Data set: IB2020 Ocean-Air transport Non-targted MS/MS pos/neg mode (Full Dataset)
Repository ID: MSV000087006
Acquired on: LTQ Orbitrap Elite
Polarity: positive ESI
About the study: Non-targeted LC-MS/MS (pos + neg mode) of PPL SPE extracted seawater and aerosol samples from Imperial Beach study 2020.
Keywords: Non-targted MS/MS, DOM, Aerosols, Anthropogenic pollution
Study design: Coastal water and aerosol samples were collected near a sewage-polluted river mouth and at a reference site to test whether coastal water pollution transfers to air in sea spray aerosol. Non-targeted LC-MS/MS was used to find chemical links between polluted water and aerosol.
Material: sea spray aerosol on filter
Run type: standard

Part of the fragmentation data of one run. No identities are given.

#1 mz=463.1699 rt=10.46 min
• 397.111:9
• 403.315:4
• 417.136:19
• 422.141:9
• 435.147:100
• 440.153:67
• 458.163:63
• 463.169:14

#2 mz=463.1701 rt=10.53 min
• 109.100:5
• 123.116:4
• 397.111:11
• 417.138:20
• 422.145:5
• 435.148:100
• 440.153:47
• 458.164:55
• 463.168:13

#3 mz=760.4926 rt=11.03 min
• 163.111:4
• 175.111:10
• 213.091:9
• 225.090:12
• 269.153:61
• 281.153:33
• 319.132:36
• 325.215:100
• 337.215:43
• 375.195:43
• 425.174:32
• 431.257:10

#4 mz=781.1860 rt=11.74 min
• 58.019:2
• 63.091:2
• 63.935:2
• 70.975:2
• 76.104:2
• 93.991:2
• 123.936:2
• 134.995:2
• 144.108:2
• 144.905:2
• 203.837:2
• 214.059:2
• 217.109:2
• 270.966:2
• 303.858:2
• 332.258:2
• 351.736:2
• 393.410:2
• 415.319:2
• 566.008:2
• 781.185:100

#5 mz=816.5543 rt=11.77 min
• 175.111:12
• 225.092:5
• 269.153:42
• 281.153:22
• 319.132:14
• 325.215:100
• 337.215:67
• 375.194:21
• 385.179:5
• 386.182:4
• 425.175:23
• 431.257:11
• 487.316:6

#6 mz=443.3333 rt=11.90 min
• 80.947:1
• 385.177:19
• 443.333:100

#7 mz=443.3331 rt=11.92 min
• 80.947:1
• 385.177:15
• 403.187:1
• 443.333:100

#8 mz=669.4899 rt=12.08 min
• 60.927:5
• 85.111:5
• 277.055:5
• 277.081:7
• 283.263:9
• 284.267:6
• 311.294:10
• 312.301:12
• 423.689:6
• 432.027:6
• 477.269:7
• 502.657:6
• 620.769:7
• 669.482:100

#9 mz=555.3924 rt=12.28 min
• 263.197:7
• 313.180:32
• 314.183:58
• 315.177:100
• 555.387:13

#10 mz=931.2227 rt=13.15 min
• 64.072:1
• 64.080:1
• 143.873:2
• 185.187:1
• 379.926:1
• 442.384:1
• 475.396:1
• 523.136:1
• 550.270:1
• 642.355:1
• 931.221:100

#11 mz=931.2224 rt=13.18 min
• 74.915:3
• 93.877:2
• 200.917:3
• 204.779:3
• 317.078:3
• 341.365:3
• 349.888:3
• 373.139:3
• 625.667:2
• 770.829:3
• 931.220:100

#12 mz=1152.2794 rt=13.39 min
• 53.949:9
• 62.980:10
• 77.886:10
• 88.923:10
• 92.940:9
• 97.897:10
• 125.094:10
• 250.994:10
• 351.348:10
• 353.058:10
• 424.656:9
• 491.822:10
• 607.817:9
• 631.069:10
• 647.730:10
• 664.835:10
• 741.605:11
• 1058.660:11
• 1089.286:11
• 1111.014:11
• 1152.277:100

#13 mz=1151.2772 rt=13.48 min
• 61.016:7
• 65.994:6
• 125.967:6
• 182.784:6
• 217.967:6
• 346.269:6
• 434.400:6
• 549.678:9
• 636.194:6
• 709.694:6
• 1151.275:100

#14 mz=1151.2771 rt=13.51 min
• 53.972:6
• 63.037:6
• 96.074:7
• 101.132:7
• 162.954:7
• 210.053:6
• 224.085:7
• 243.127:9
• 316.204:6
• 323.736:6
• 331.190:6
• 337.276:10
• 337.749:6
• 341.033:6
• 401.788:7
• 532.465:6
• 555.247:11
• 616.995:6
• 710.381:12
• 762.926:6
• 918.627:7
• 1066.633:7
• 1151.276:100

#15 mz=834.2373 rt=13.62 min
• 91.057:23
• 114.074:6
• 149.045:19
• 167.055:59
• 168.055:7
• 169.052:10
• 221.083:14
• 225.042:23
• 226.043:9
• 227.021:9
• 239.094:79
• 240.094:23
• 241.091:26
• 285.009:16
• 286.009:8
• 287.006:8
• 299.060:100
• 300.061:41
• 301.059:41
• 303.017:14
• 344.974:10
• 345.974:8
• 346.973:8
• 355.068:78
• 356.070:38
• 357.067:54
• 359.026:42
• 360.028:21
• 361.024:27
• 373.077:14
• 375.076:10
• 415.035:9
• 416.035:8
• 417.032:10
• 418.994:8
• 420.990:8

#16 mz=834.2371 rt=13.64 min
• 91.057:29
• 149.044:18
• 167.055:60
• 168.055:7
• 169.052:7
• 221.083:18
• 225.042:27
• 226.042:8
• 227.021:7
• 227.040:7
• 239.094:85
• 240.095:24
• 241.091:19
• 268.977:11
• 281.051:7
• 285.008:23
• 299.061:100
• 300.061:40
• 301.058:40
• 303.019:15
• 344.974:14
• 345.974:6
• 346.971:9
• 355.068:77
• 356.069:42
• 357.066:53
• 359.027:39
• 360.028:20
• 361.024:30
• 373.078:13
• 374.079:7
• 375.076:11
• 415.034:8
• 416.035:7
• 417.035:9
• 420.989:12

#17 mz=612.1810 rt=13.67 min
• 91.057:40
• 114.073:8
• 149.044:9
• 167.055:28
• 169.051:6
• 221.083:11
• 223.080:5
• 239.094:58
• 240.095:17
• 241.091:26
• 268.977:8
• 269.977:5
• 270.975:6
• 283.261:6
• 285.008:20
• 286.009:9
• 287.009:13
• 288.985:5
• 299.060:36
• 300.061:16
• 301.058:31
• 303.019:14
• 304.020:6
• 305.018:10
• 344.975:6
• 346.973:8
• 355.069:60
• 356.069:38
• 357.067:100
• 373.078:12
• 374.080:6
• 375.077:19
• 417.033:10
• 418.993:6
• 419.995:5
• 420.992:17

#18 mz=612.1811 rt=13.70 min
• 91.057:41
• 114.073:11
• 149.044:9
• 167.055:31
• 168.055:5
• 169.051:6
• 221.083:9
• 239.094:52
• 240.095:18
• 241.091:27
• 268.977:8
• 270.975:7
• 285.008:18
• 286.009:8
• 287.010:13
• 288.985:6
• 299.061:40
• 300.061:18
• 301.058:33
• 303.019:11
• 304.019:5
• 305.017:10
• 344.976:5
• 346.973:8
• 355.069:60
• 356.069:36
• 357.067:100
• 373.079:10
• 374.080:8
• 375.077:19
• 417.033:9
• 418.994:6
• 419.994:5
• 420.992:17

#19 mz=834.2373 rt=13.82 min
• 91.057:28
• 114.073:7
• 149.044:15
• 167.055:56
• 168.055:8
• 169.051:9
• 221.084:10
• 225.042:29
• 226.043:9
• 227.024:7
• 227.037:8
• 239.094:85
• 240.094:23
• 241.091:20
• 281.048:9
• 285.008:20
• 286.008:7
• 299.060:100
• 300.061:40
• 301.058:39
• 303.018:13
• 344.974:10
• 346.972:10
• 355.068:83
• 356.069:38
• 357.066:54
• 359.026:39
• 360.028:17
• 361.025:29
• 373.077:17
• 374.076:10
• 375.078:12
• 415.037:8
• 417.033:10
• 418.991:7
• 420.988:10

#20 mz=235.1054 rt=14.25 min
• 111.053:18
• 151.038:53
• 211.926:3
• 226.893:3
• 235.106:100

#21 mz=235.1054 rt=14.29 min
• 111.053:16
• 151.038:49
• 226.893:2
• 235.106:100

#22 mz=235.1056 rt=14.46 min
• 111.053:16
• 151.038:48
• 235.106:100

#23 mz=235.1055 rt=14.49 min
• 111.053:16
• 151.038:47
• 235.106:100

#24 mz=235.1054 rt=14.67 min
• 111.053:17
• 151.038:44
• 235.106:100

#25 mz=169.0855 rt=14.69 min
• 53.042:2
• 61.043:2
• 69.882:3
• 71.095:3
• 81.070:7
• 109.028:4
• 109.064:25
• 111.043:9
• 114.100:3
• 123.080:21
• 127.075:24
• 133.975:3
• 141.054:10
• 141.090:12
• 151.075:24
• 169.087:100

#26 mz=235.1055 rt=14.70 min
• 111.053:17
• 151.038:49
• 235.106:100

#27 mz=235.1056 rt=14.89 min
• 111.053:17
• 151.039:50
• 235.106:100

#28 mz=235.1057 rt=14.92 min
• 111.053:16
• 151.038:49
• 235.106:100

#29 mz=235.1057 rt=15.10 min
• 111.053:15
• 151.038:46
• 235.105:100

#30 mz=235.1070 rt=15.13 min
• 111.053:15
• 151.038:46
• 235.106:100
